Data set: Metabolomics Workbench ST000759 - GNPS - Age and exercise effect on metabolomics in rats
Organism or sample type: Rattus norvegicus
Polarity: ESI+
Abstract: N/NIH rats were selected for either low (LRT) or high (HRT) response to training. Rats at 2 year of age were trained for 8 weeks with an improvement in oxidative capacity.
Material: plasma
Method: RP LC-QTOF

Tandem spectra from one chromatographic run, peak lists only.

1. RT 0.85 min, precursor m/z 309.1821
| m/z | rel. int. |
|---|---|
| 309.1821 | 999 |
| 189.0036 | 80 |
| 208.1533 | 50 |
| 249.1301 | 48 |
| 267.1409 | 44 |
| 88.1090 | 42 |
| 249.0211 | 40 |
| 292.2557 | 39 |
| 273.2632 | 25 |
| 221.1133 | 25 |
| 189.0433 | 24 |
| 250.1348 | 24 |
| 249.0756 | 24 |
| 198.0823 | 21 |
| 197.1503 | 21 |
| 249.1613 | 20 |
| 155.0811 | 19 |
| 147.0790 | 18 |

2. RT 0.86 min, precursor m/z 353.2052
| m/z | rel. int. |
|---|---|
| 353.2062 | 999 |
| 300.2399 | 158 |
| 230.2490 | 146 |
| 318.2472 | 104 |
| 232.9153 | 75 |
| 282.2252 | 34 |
| 252.1293 | 34 |
| 336.2097 | 27 |
| 152.1240 | 26 |
| 293.0141 | 22 |
| 311.1763 | 19 |
| 59.0635 | 17 |
| 318.2630 | 17 |
| 127.0891 | 16 |
| 335.1985 | 16 |
| 318.1918 | 15 |
| 317.2383 | 15 |
| 272.2033 | 14 |

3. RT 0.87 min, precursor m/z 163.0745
| m/z | rel. int. |
|---|---|
| 163.0756 | 999 |
| 105.0335 | 905 |
| 77.0399 | 493 |
| 103.0947 | 132 |
| 102.0926 | 67 |
| 103.1113 | 46 |
| 61.0691 | 44 |
| 51.0258 | 42 |
| 102.9669 | 40 |

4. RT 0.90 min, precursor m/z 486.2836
| m/z | rel. int. |
|---|---|
| 486.2800 | 999 |
| 100.1118 | 148 |
| 88.1141 | 88 |
| 387.1851 | 57 |
| 451.3715 | 38 |
| 121.0622 | 31 |
| 468.3001 | 23 |
| 451.2861 | 23 |
| 353.2031 | 20 |
| 105.0664 | 15 |
| 83.0873 | 13 |
| 55.0577 | 12 |
| 230.2443 | 11 |
| 469.3698 | 8 |

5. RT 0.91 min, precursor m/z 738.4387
| m/z | rel. int. |
|---|---|
| 738.4384 | 999 |
| 729.9278 | 456 |
| 721.4092 | 181 |
| 678.2502 | 120 |
| 133.0859 | 52 |
| 419.2474 | 40 |
| 327.2098 | 40 |
| 459.2818 | 28 |
| 243.1216 | 27 |
| 371.2240 | 21 |
| 375.2084 | 17 |
| 89.0588 | 17 |

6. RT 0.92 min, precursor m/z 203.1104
| m/z | rel. int. |
|---|---|
| 143.0566 | 999 |
| 82.9984 | 994 |
| 101.0084 | 761 |
| 203.1071 | 701 |
| 161.0957 | 320 |
| 115.0517 | 163 |
| 173.1037 | 107 |
| 143.0186 | 97 |
| 102.9538 | 82 |
| 144.0961 | 73 |
| 111.0056 | 64 |
| 102.0913 | 61 |
| 102.1273 | 31 |

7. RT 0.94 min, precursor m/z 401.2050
| m/z | rel. int. |
|---|---|
| 401.2062 | 999 |
| 59.0632 | 599 |
| 88.1123 | 94 |
| 341.0933 | 53 |
| 296.9492 | 51 |
| 89.1162 | 41 |
| 340.9662 | 35 |
| 341.1844 | 20 |

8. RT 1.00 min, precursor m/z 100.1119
| m/z | rel. int. |
|---|---|
| 55.0580 | 999 |
| 100.1147 | 916 |
| 83.0874 | 802 |
| 53.0412 | 60 |

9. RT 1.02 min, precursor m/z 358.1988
| m/z | rel. int. |
|---|---|
| 341.0905 | 999 |
| 358.1984 | 242 |
| 313.1422 | 80 |
| 228.0902 | 54 |
| 152.0642 | 54 |
| 281.2116 | 53 |
| 167.0863 | 49 |
| 265.0645 | 44 |
| 149.0207 | 36 |

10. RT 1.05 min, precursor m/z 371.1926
| m/z | rel. int. |
|---|---|
| 59.0628 | 999 |
| 371.1919 | 733 |
| 268.2635 | 263 |
| 275.2710 | 186 |
| 129.0581 | 144 |
| 88.1103 | 140 |
| 259.1911 | 120 |
| 353.3215 | 112 |
| 284.1975 | 75 |
| 224.1351 | 67 |
| 183.1420 | 61 |
| 102.1238 | 60 |
| 311.0518 | 53 |
| 311.1763 | 53 |
| 70.0762 | 37 |
| 147.0601 | 36 |

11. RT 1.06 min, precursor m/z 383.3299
| m/z | rel. int. |
|---|---|
| 383.3286 | 999 |
| 301.1385 | 610 |
| 322.9881 | 114 |
| 88.1135 | 38 |
| 157.0983 | 26 |
| 81.0682 | 19 |

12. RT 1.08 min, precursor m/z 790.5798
| m/z | rel. int. |
|---|---|
| 790.5811 | 999 |
| 773.5598 | 70 |
| 773.5305 | 47 |
| 490.2892 | 30 |
| 117.0923 | 30 |
| 407.2966 | 28 |
| 184.0667 | 23 |
| 507.2582 | 23 |
| 175.1313 | 20 |
| 227.2037 | 15 |
| 233.1749 | 10 |
| 786.2525 | 10 |
| 59.0508 | 8 |

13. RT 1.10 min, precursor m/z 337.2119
| m/z | rel. int. |
|---|---|
| 337.2099 | 999 |
| 59.0628 | 926 |
| 216.9506 | 72 |
| 279.0836 | 51 |
| 279.0999 | 45 |
| 295.2126 | 40 |
| 277.0932 | 31 |

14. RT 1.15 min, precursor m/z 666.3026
| m/z | rel. int. |
|---|---|
| 666.3012 | 999 |
| 606.2789 | 330 |
| 367.1899 | 104 |
| 550.2529 | 68 |
| 503.1831 | 45 |
| 547.2153 | 41 |
| 296.0546 | 30 |
| 184.0721 | 25 |
| 423.2117 | 20 |
| 622.2513 | 20 |
| 104.1092 | 17 |
| 590.3099 | 16 |
| 550.2762 | 13 |
| 562.2667 | 11 |

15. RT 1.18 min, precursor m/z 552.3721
| m/z | rel. int. |
|---|---|
| 494.3205 | 999 |
| 184.0726 | 156 |
| 552.3681 | 128 |
| 476.3141 | 93 |
| 274.2726 | 63 |
| 104.1072 | 42 |
| 535.2621 | 30 |

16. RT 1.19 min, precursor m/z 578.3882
| m/z | rel. int. |
|---|---|
| 520.3366 | 999 |
| 184.0728 | 187 |
| 578.3879 | 151 |
| 502.3280 | 54 |

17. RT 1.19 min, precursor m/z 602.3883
| m/z | rel. int. |
|---|---|
| 544.3363 | 999 |
| 184.0727 | 143 |
| 602.3888 | 136 |
| 526.3255 | 57 |

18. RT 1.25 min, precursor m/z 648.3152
| m/z | rel. int. |
|---|---|
| 648.3130 | 999 |
| 566.3168 | 738 |
| 507.2441 | 325 |
| 485.1997 | 229 |
| 588.2979 | 132 |
| 590.3182 | 57 |
| 520.3331 | 45 |
| 104.1074 | 35 |

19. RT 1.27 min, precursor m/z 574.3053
| m/z | rel. int. |
|---|---|
| 574.2972 | 999 |
| 515.2637 | 941 |
| 566.3087 | 554 |
| 566.3385 | 426 |
| 184.0736 | 350 |
| 104.1076 | 294 |
| 507.2570 | 249 |
| 185.0778 | 226 |
| 483.2577 | 202 |
| 515.2905 | 161 |
| 104.1143 | 141 |
| 542.3053 | 129 |
| 471.2373 | 120 |
| 161.0162 | 117 |
| 542.3300 | 86 |
| 203.0056 | 79 |
| 392.9324 | 73 |
| 557.7834 | 44 |

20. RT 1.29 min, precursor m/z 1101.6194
| m/z | rel. int. |
|---|---|
| 1101.6187 | 999 |
| 582.2905 | 131 |
| 558.2898 | 114 |
| 523.2164 | 20 |
| 499.2173 | 12 |
| 542.3181 | 6 |
| 566.3155 | 6 |

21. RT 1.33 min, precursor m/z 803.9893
| m/z | rel. int. |
|---|---|
| 803.9841 | 999 |
| 542.3143 | 471 |
| 543.3204 | 368 |
| 520.3370 | 344 |
| 567.3264 | 233 |
| 566.3267 | 219 |
| 544.3236 | 218 |
| 184.0730 | 122 |
| 545.3345 | 114 |
| 483.2449 | 112 |
| 521.3341 | 108 |
| 484.2526 | 87 |
| 508.2659 | 75 |
| 546.3522 | 71 |
| 522.3364 | 63 |
| 568.3256 | 61 |
| 582.2792 | 48 |
| 104.1078 | 48 |

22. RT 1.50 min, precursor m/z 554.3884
| m/z | rel. int. |
|---|---|
| 496.3366 | 999 |
| 184.0724 | 179 |
| 554.3897 | 135 |
| 478.3256 | 79 |

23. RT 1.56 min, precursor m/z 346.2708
| m/z | rel. int. |
|---|---|
| 346.2724 | 999 |
| 329.0033 | 362 |
| 98.9846 | 179 |
| 174.9899 | 118 |
| 252.9951 | 117 |
| 329.0819 | 87 |
| 302.0283 | 86 |
| 284.0151 | 78 |
| 251.0017 | 67 |
| 176.9889 | 49 |
| 329.2430 | 36 |
| 286.0023 | 31 |
| 88.1099 | 22 |
| 196.0392 | 21 |
| 214.0406 | 20 |
| 131.0863 | 20 |
| 226.0125 | 19 |
| 295.1978 | 17 |

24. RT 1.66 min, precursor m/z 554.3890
| m/z | rel. int. |
|---|---|
| 496.3364 | 999 |
| 554.3894 | 140 |
| 184.0725 | 125 |
| 478.3258 | 72 |

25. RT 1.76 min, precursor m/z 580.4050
| m/z | rel. int. |
|---|---|
| 522.3525 | 999 |
| 580.4041 | 140 |
| 184.0728 | 116 |
| 504.3421 | 68 |

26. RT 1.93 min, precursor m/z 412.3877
| m/z | rel. int. |
|---|---|
| 412.3873 | 999 |
| 59.0634 | 476 |
| 100.1134 | 423 |
| 325.2880 | 75 |
| 88.1121 | 60 |
| 83.0868 | 53 |
| 325.2155 | 30 |
| 313.1459 | 29 |
| 122.0979 | 24 |
| 107.0863 | 23 |
| 335.2916 | 20 |
| 102.1305 | 17 |

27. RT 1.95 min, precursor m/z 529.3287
| m/z | rel. int. |
|---|---|
| 529.3251 | 999 |
| 492.3422 | 136 |
| 104.1067 | 54 |
| 327.2889 | 48 |
| 492.2707 | 47 |
| 499.7856 | 41 |
| 470.2807 | 36 |
| 445.2057 | 36 |
| 316.9403 | 26 |
| 433.2003 | 25 |
| 309.1890 | 19 |
| 162.9435 | 18 |
| 86.0975 | 17 |
| 433.2642 | 17 |
| 240.0949 | 14 |
| 346.0233 | 10 |
| 527.6478 | 9 |
| 499.7616 | 9 |

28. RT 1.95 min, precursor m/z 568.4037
| m/z | rel. int. |
|---|---|
| 510.3530 | 999 |
| 568.4056 | 148 |
| 184.0728 | 132 |
| 492.3420 | 67 |

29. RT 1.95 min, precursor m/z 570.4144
| m/z | rel. int. |
|---|---|
| 512.3589 | 999 |
| 511.2770 | 750 |
| 511.3547 | 162 |
| 184.0728 | 117 |
| 494.3514 | 96 |
| 104.1078 | 84 |
| 540.3170 | 83 |
| 467.1931 | 55 |
| 185.0787 | 45 |
| 146.9804 | 43 |
| 553.4321 | 42 |
| 365.3026 | 42 |
| 371.2236 | 37 |
| 186.0796 | 33 |

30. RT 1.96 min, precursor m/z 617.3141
| m/z | rel. int. |
|---|---|
| 617.3170 | 999 |
| 532.3329 | 914 |
| 473.2625 | 328 |
| 558.1628 | 277 |
| 518.2613 | 53 |
| 557.1628 | 36 |
| 104.1103 | 29 |

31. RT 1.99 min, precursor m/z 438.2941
| m/z | rel. int. |
|---|---|
| 438.2958 | 999 |
| 266.2821 | 277 |
| 239.1489 | 215 |
| 421.3494 | 177 |
| 284.2949 | 117 |
| 420.2812 | 69 |
| 133.0859 | 54 |
| 364.2583 | 36 |
| 89.0619 | 36 |
| 395.2582 | 24 |
| 88.1141 | 21 |
| 256.9646 | 21 |
| 403.3169 | 20 |
| 385.2940 | 18 |
| 257.9719 | 16 |
| 100.1129 | 13 |
| 378.2240 | 12 |
| 421.2888 | 12 |

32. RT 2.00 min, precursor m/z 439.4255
| m/z | rel. int. |
|---|---|
| 439.4229 | 999 |
| 88.1132 | 738 |
| 319.1951 | 376 |
| 267.2863 | 116 |
| 239.1470 | 99 |
| 422.3518 | 94 |
| 379.2165 | 78 |
| 352.3187 | 75 |
| 240.1522 | 74 |
| 379.2848 | 71 |
| 421.2873 | 64 |
| 285.2991 | 59 |
| 89.0605 | 36 |
| 214.9586 | 30 |
| 421.2604 | 27 |
| 335.3036 | 25 |
| 327.2973 | 25 |
| 59.0612 | 24 |

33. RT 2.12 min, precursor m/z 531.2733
| m/z | rel. int. |
|---|---|
| 531.2715 | 999 |
| 119.0849 | 336 |
| 472.2909 | 279 |
| 133.0638 | 59 |
| 471.2899 | 59 |
| 342.3070 | 59 |
| 397.1996 | 56 |
| 513.3175 | 42 |
| 411.1731 | 41 |
| 307.1176 | 33 |
| 263.1263 | 28 |
| 348.3165 | 24 |
| 235.1457 | 21 |
| 471.3120 | 20 |
| 131.0064 | 17 |
| 292.2896 | 16 |
| 487.3331 | 16 |
| 471.2179 | 15 |

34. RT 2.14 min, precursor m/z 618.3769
| m/z | rel. int. |
|---|---|
| 618.3748 | 999 |
| 88.1127 | 188 |
| 558.4395 | 113 |
| 559.1637 | 26 |
| 531.2695 | 15 |
| 454.2110 | 11 |
| 557.4297 | 9 |
| 184.0718 | 9 |
| 600.4754 | 8 |
| 583.4619 | 7 |
| 557.1526 | 7 |
| 546.3514 | 7 |
| 616.3920 | 7 |
| 533.3360 | 7 |
| 395.1704 | 7 |
| 558.2476 | 6 |
| 498.2206 | 6 |
| 500.1603 | 6 |

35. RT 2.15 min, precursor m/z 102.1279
| m/z | rel. int. |
|---|---|
| 102.1294 | 999 |
| 60.0478 | 555 |
| 60.0847 | 330 |
| 58.0675 | 20 |

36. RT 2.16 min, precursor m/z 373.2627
| m/z | rel. int. |
|---|---|
| 295.1920 | 999 |
| 356.2826 | 451 |
| 356.1121 | 292 |
| 264.2423 | 284 |
| 338.2764 | 251 |
| 246.2338 | 235 |
| 313.2008 | 224 |
| 355.2271 | 212 |
| 245.2217 | 121 |
| 59.0650 | 81 |
| 284.2637 | 71 |
| 167.0398 | 55 |
| 338.2567 | 52 |
| 314.1657 | 50 |
| 110.1033 | 44 |

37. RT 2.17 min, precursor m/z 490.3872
| m/z | rel. int. |
|---|---|
| 310.1652 | 999 |
| 490.3834 | 616 |
| 430.2562 | 356 |
| 100.1121 | 321 |
| 370.2260 | 302 |
| 370.1916 | 185 |
| 455.3261 | 135 |
| 430.3051 | 111 |
| 308.1616 | 70 |
| 83.0901 | 60 |
| 428.7456 | 53 |
| 352.1797 | 32 |
| 149.0206 | 31 |

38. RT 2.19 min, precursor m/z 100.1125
| m/z | rel. int. |
|---|---|
| 55.0578 | 999 |
| 100.1147 | 890 |
| 83.0880 | 833 |

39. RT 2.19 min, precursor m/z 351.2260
| m/z | rel. int. |
|---|---|
| 351.2277 | 999 |
| 310.1615 | 222 |
| 308.1529 | 135 |
| 149.0274 | 107 |
| 310.1742 | 68 |
| 309.1910 | 58 |
| 328.1781 | 40 |
| 291.1911 | 37 |
| 127.0889 | 37 |
| 269.2114 | 36 |
| 267.1416 | 18 |
| 249.1678 | 17 |
| 165.1083 | 14 |
| 83.0842 | 10 |

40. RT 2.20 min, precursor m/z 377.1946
| m/z | rel. int. |
|---|---|
| 377.1974 | 999 |
| 256.9633 | 536 |
| 317.1829 | 79 |
| 317.0204 | 50 |
| 316.9979 | 33 |
| 319.2029 | 31 |
| 98.9763 | 20 |
| 276.1332 | 19 |
| 274.9735 | 19 |

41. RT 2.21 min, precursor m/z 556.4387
| m/z | rel. int. |
|---|---|
| 556.4352 | 999 |
| 371.2250 | 235 |
| 539.4163 | 93 |
| 133.0855 | 52 |
| 177.1101 | 41 |
| 498.2774 | 40 |
| 184.0733 | 39 |
| 497.2809 | 23 |
| 89.0625 | 20 |
| 283.1748 | 10 |
| 546.3268 | 10 |
| 87.0418 | 10 |
| 300.1878 | 9 |
| 370.1730 | 8 |

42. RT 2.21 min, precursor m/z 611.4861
| m/z | rel. int. |
|---|---|
| 524.3656 | 999 |
| 295.1927 | 719 |
| 551.4310 | 675 |
| 184.0718 | 240 |
| 594.4747 | 33 |

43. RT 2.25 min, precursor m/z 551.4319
| m/z | rel. int. |
|---|---|
| 184.0726 | 999 |
| 295.1966 | 433 |
| 185.0751 | 324 |
| 546.3530 | 267 |
| 507.3505 | 257 |
| 487.2684 | 238 |
| 506.3509 | 228 |
| 431.1537 | 211 |
| 533.3994 | 117 |
| 533.4711 | 117 |
| 104.1052 | 110 |
| 59.0680 | 97 |
| 507.3688 | 86 |
| 492.2795 | 84 |
| 487.2942 | 84 |
| 533.3668 | 59 |
| 124.9979 | 57 |
| 119.0832 | 55 |

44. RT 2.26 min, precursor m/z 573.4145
| m/z | rel. int. |
|---|---|
| 453.1796 | 999 |
| 513.2463 | 134 |
| 573.4193 | 126 |
| 554.3290 | 125 |
| 514.3007 | 104 |
| 562.3188 | 91 |
| 513.2974 | 67 |
| 514.2828 | 65 |
| 543.3649 | 55 |
| 530.3884 | 55 |
| 487.2727 | 52 |
| 146.9843 | 47 |
| 546.3679 | 42 |
| 256.9621 | 38 |
| 555.3411 | 35 |

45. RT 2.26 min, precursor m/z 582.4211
| m/z | rel. int. |
|---|---|
| 524.3680 | 999 |
| 582.4199 | 135 |
| 184.0725 | 130 |
| 506.3560 | 71 |

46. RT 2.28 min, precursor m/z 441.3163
| m/z | rel. int. |
|---|---|
| 321.2098 | 999 |
| 381.2292 | 184 |
| 381.2989 | 93 |
| 383.3030 | 56 |
| 354.2082 | 40 |
| 159.0643 | 40 |
| 265.2525 | 37 |
| 380.9471 | 34 |

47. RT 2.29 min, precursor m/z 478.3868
| m/z | rel. int. |
|---|---|
| 383.3029 | 999 |
| 478.3821 | 965 |
| 88.1130 | 699 |
| 443.3215 | 383 |
| 461.3363 | 280 |
| 382.3009 | 240 |
| 381.2992 | 212 |
| 341.2919 | 141 |
| 401.3245 | 112 |
| 395.1964 | 72 |
| 443.2628 | 61 |
| 282.1634 | 61 |
| 266.2529 | 54 |
| 339.2796 | 40 |
| 340.2838 | 38 |
| 461.2724 | 35 |
| 441.3291 | 35 |
| 418.1696 | 34 |

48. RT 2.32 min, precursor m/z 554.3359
| m/z | rel. int. |
|---|---|
| 554.3312 | 999 |
| 496.3384 | 294 |
| 546.3473 | 273 |
| 546.3696 | 141 |
| 494.1746 | 127 |
| 104.1087 | 127 |
| 487.2679 | 126 |
| 546.3240 | 49 |
| 355.0721 | 45 |
| 502.7755 | 41 |
| 262.0669 | 39 |
| 536.3447 | 28 |
| 524.7874 | 28 |
| 496.3131 | 27 |
| 487.2860 | 27 |
| 203.0044 | 26 |
| 184.0832 | 25 |
| 384.1883 | 24 |

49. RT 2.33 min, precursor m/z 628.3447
| m/z | rel. int. |
|---|---|
| 546.3470 | 999 |
| 628.3508 | 813 |
| 487.2761 | 388 |
| 465.2310 | 223 |
| 568.3286 | 96 |
| 104.1074 | 57 |
| 341.3132 | 31 |

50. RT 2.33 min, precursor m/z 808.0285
| m/z | rel. int. |
|---|---|
| 546.3486 | 999 |
| 808.0270 | 306 |
| 487.2769 | 243 |

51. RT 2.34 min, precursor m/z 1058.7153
| m/z | rel. int. |
|---|---|
| 1058.7104 | 999 |
| 1047.7246 | 159 |
| 524.3705 | 39 |
| 546.3495 | 23 |
| 797.0296 | 10 |
| 538.3842 | 8 |
| 1055.3081 | 7 |
| 966.6093 | 5 |

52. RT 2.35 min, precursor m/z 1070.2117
| m/z | rel. int. |
|---|---|
| 1070.2069 | 999 |
| 546.3485 | 949 |
| 487.2740 | 284 |
| 547.3525 | 207 |

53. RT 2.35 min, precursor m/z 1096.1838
| m/z | rel. int. |
|---|---|
| 1096.1781 | 999 |
| 546.3451 | 349 |
| 1069.7062 | 195 |
| 547.3568 | 101 |
| 487.2795 | 53 |
| 1070.7015 | 37 |
| 1070.7357 | 22 |
| 1078.2015 | 21 |
| 982.5800 | 19 |
| 1004.5605 | 19 |
| 627.4665 | 17 |
| 488.2796 | 17 |
| 104.1081 | 15 |
| 488.2961 | 11 |

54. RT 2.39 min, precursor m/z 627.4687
| m/z | rel. int. |
|---|---|
| 627.4667 | 999 |
| 104.1077 | 111 |
| 526.3734 | 108 |
| 525.3699 | 52 |
| 524.3683 | 21 |
| 184.0723 | 11 |
| 546.3491 | 7 |

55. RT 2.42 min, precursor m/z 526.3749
| m/z | rel. int. |
|---|---|
| 526.3732 | 999 |
| 184.0728 | 152 |
| 508.3629 | 117 |
| 185.0756 | 70 |
| 186.0770 | 48 |
| 104.1079 | 38 |
| 105.1109 | 14 |
| 125.0001 | 10 |
| 343.3100 | 8 |
| 524.7004 | 7 |
| 86.0980 | 7 |
| 449.2929 | 5 |

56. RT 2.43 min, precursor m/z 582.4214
| m/z | rel. int. |
|---|---|
| 524.3675 | 999 |
| 582.4199 | 135 |
| 184.0728 | 108 |
| 506.3580 | 75 |

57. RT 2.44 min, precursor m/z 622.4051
| m/z | rel. int. |
|---|---|
| 622.4011 | 999 |
| 184.0724 | 289 |
| 562.3154 | 171 |
| 506.2866 | 115 |
| 459.2149 | 73 |
| 104.1078 | 59 |
| 503.2420 | 45 |
| 447.2166 | 44 |
| 162.9455 | 21 |
| 524.3613 | 14 |
| 323.2253 | 12 |
| 563.3024 | 11 |

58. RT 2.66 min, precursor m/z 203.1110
| m/z | rel. int. |
|---|---|
| 82.9981 | 999 |
| 143.0558 | 722 |
| 101.0073 | 539 |
| 203.1134 | 317 |
| 102.0950 | 231 |
| 143.0147 | 114 |
| 161.0875 | 106 |
| 168.1030 | 103 |
| 186.0739 | 81 |
| 186.1133 | 81 |
| 185.0415 | 81 |
| 143.0296 | 71 |
| 185.0880 | 49 |
| 102.1289 | 48 |
| 83.0529 | 33 |
| 185.1038 | 32 |

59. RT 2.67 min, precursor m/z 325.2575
| m/z | rel. int. |
|---|---|
| 88.1120 | 999 |
| 208.1658 | 372 |
| 238.1585 | 342 |
| 264.9820 | 207 |
| 223.1049 | 162 |
| 283.1855 | 161 |
| 242.1889 | 159 |
| 308.2552 | 151 |
| 141.0783 | 102 |
| 267.1460 | 94 |
| 280.0924 | 80 |
| 182.1306 | 65 |
| 283.2212 | 64 |
| 181.0647 | 64 |
| 264.8705 | 62 |
| 264.9532 | 62 |
| 265.0543 | 62 |
| 239.1347 | 59 |

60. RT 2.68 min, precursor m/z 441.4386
| m/z | rel. int. |
|---|---|
| 88.1134 | 999 |
| 441.4405 | 971 |
| 321.2077 | 516 |
| 381.2376 | 254 |
| 383.3010 | 87 |
| 324.3158 | 87 |
| 424.3306 | 77 |
| 383.3138 | 52 |
| 354.2169 | 50 |
| 59.0662 | 49 |
| 172.9462 | 45 |
| 411.2593 | 43 |

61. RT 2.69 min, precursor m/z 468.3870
| m/z | rel. int. |
|---|---|
| 468.3842 | 999 |
| 283.1729 | 487 |
| 451.3578 | 186 |
| 133.0845 | 108 |
| 89.0589 | 63 |
| 177.1101 | 39 |
| 433.3582 | 38 |
| 415.3634 | 37 |
| 348.2452 | 21 |
| 195.1211 | 17 |
| 348.2249 | 17 |
| 88.1139 | 16 |
| 239.1492 | 15 |

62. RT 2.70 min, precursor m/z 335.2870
| m/z | rel. int. |
|---|---|
| 335.2910 | 999 |
| 149.0235 | 265 |
| 274.9364 | 47 |
| 275.1307 | 38 |
| 256.9590 | 27 |
| 252.1379 | 27 |
| 88.1106 | 16 |
| 71.0890 | 14 |
| 59.0611 | 13 |
| 275.3005 | 9 |
| 205.0808 | 8 |

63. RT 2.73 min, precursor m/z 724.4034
| m/z | rel. int. |
|---|---|
| 724.4099 | 999 |
| 88.1122 | 123 |
| 664.3314 | 100 |
| 603.2557 | 71 |

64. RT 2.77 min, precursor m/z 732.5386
| m/z | rel. int. |
|---|---|
| 732.5368 | 999 |
| 184.0720 | 198 |
| 547.3307 | 152 |
| 674.4265 | 28 |
| 672.2567 | 27 |
| 614.1696 | 24 |
| 177.1114 | 22 |
| 503.3029 | 22 |
| 715.5015 | 22 |
| 133.0876 | 21 |
| 730.1486 | 17 |
| 240.9129 | 13 |
| 715.5319 | 13 |
| 697.4496 | 11 |
| 672.3113 | 11 |
| 730.1924 | 11 |
| 89.0593 | 10 |
| 131.0678 | 10 |

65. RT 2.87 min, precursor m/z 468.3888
| m/z | rel. int. |
|---|---|
| 468.3844 | 999 |
| 283.1732 | 613 |
| 451.3586 | 242 |
| 425.3019 | 106 |
| 133.0860 | 103 |
| 177.1090 | 77 |
| 89.0603 | 53 |
| 450.3092 | 35 |
| 450.3256 | 34 |
| 239.1501 | 25 |
| 451.3885 | 21 |
| 450.3448 | 21 |

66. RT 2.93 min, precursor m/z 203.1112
| m/z | rel. int. |
|---|---|
| 143.0553 | 999 |
| 82.9993 | 975 |
| 101.0095 | 925 |
| 203.1132 | 346 |
| 143.0195 | 162 |
| 161.0946 | 157 |
| 102.0878 | 97 |
| 102.9517 | 67 |
| 101.9506 | 67 |
| 173.1037 | 65 |
| 102.1280 | 56 |
| 111.0079 | 46 |
| 145.0669 | 40 |
| 128.9573 | 38 |
| 102.1014 | 33 |
| 186.1000 | 30 |

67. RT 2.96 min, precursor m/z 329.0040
| m/z | rel. int. |
|---|---|
| 329.0054 | 999 |
| 98.9844 | 786 |
| 174.9915 | 403 |
| 252.9969 | 338 |
| 176.9901 | 228 |
| 250.9966 | 210 |
| 270.1476 | 91 |
| 80.9760 | 45 |
| 268.8850 | 30 |
| 169.0589 | 24 |

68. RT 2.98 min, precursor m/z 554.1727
| m/z | rel. int. |
|---|---|
| 371.0999 | 999 |
| 355.0680 | 696 |
| 554.1737 | 303 |
| 223.0635 | 255 |
| 281.0506 | 207 |
| 266.9981 | 185 |
| 207.0309 | 105 |
| 537.1470 | 99 |
| 519.1392 | 47 |
| 297.0826 | 43 |
| 341.0166 | 38 |
| 445.1165 | 33 |

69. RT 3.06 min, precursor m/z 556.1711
| m/z | rel. int. |
|---|---|
| 371.2273 | 999 |
| 373.0969 | 773 |
| 357.0681 | 445 |
| 556.1756 | 380 |
| 371.1007 | 245 |
| 355.0687 | 225 |
| 133.0849 | 218 |
| 539.4116 | 216 |
| 496.1934 | 212 |
| 223.0615 | 177 |
| 372.0997 | 176 |
| 177.1111 | 137 |
| 283.0486 | 116 |
| 539.1479 | 113 |
| 431.0769 | 111 |
| 281.0490 | 98 |
| 268.9983 | 96 |
| 89.0610 | 96 |

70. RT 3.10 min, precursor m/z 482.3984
| m/z | rel. int. |
|---|---|
| 482.4018 | 999 |
| 283.1757 | 398 |
| 465.3694 | 232 |
| 133.0878 | 135 |
| 88.1141 | 100 |
| 465.3911 | 95 |
| 464.3041 | 69 |
| 383.3242 | 64 |
| 373.0884 | 61 |
| 89.0644 | 58 |
| 422.1712 | 58 |
| 395.2323 | 53 |
| 100.1150 | 48 |
| 177.1125 | 45 |
| 378.1997 | 41 |
| 352.1758 | 40 |
| 447.3837 | 34 |
| 420.2482 | 33 |

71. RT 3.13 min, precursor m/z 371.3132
| m/z | rel. int. |
|---|---|
| 59.0626 | 999 |
| 330.2439 | 850 |
| 129.0525 | 719 |
| 88.1146 | 503 |
| 355.0800 | 451 |
| 209.0819 | 396 |
| 354.3407 | 322 |
| 147.0661 | 318 |
| 111.0392 | 300 |
| 266.9978 | 279 |
| 259.1794 | 275 |
| 241.1758 | 266 |
| 355.0551 | 258 |
| 326.2124 | 247 |
| 101.0587 | 229 |
| 259.2070 | 220 |
| 129.0639 | 194 |
| 284.1570 | 192 |

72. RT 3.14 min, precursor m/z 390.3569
| m/z | rel. int. |
|---|---|
| 390.3517 | 999 |
| 355.2845 | 880 |
| 330.2457 | 482 |
| 329.2464 | 163 |
| 313.2755 | 147 |
| 373.3119 | 112 |
| 316.2323 | 106 |
| 373.2927 | 100 |
| 88.1129 | 98 |
| 117.0523 | 80 |
| 330.2308 | 75 |
| 373.1908 | 70 |
| 349.0496 | 58 |
| 373.2481 | 50 |
| 102.1306 | 42 |
| 355.2366 | 39 |
| 270.1339 | 34 |
| 137.0164 | 30 |

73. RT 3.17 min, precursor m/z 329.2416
| m/z | rel. int. |
|---|---|
| 329.2414 | 999 |
| 98.9850 | 264 |
| 174.9920 | 80 |
| 252.9973 | 73 |
| 176.9892 | 50 |
| 251.0004 | 32 |
| 270.1427 | 17 |
| 88.1154 | 13 |
| 80.9764 | 12 |
| 312.1964 | 9 |

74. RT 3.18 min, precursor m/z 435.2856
| m/z | rel. int. |
|---|---|
| 435.2908 | 999 |
| 400.3218 | 100 |
| 367.2746 | 66 |
| 165.0280 | 60 |
| 127.0141 | 50 |
| 352.1860 | 46 |
| 418.3297 | 43 |
| 109.0053 | 26 |
| 373.2865 | 21 |
| 102.1263 | 20 |
| 59.0616 | 19 |
| 183.0445 | 16 |
| 282.2340 | 15 |
| 260.2486 | 14 |
| 382.3185 | 13 |
| 352.1666 | 12 |
| 127.0821 | 10 |
| 181.9557 | 9 |
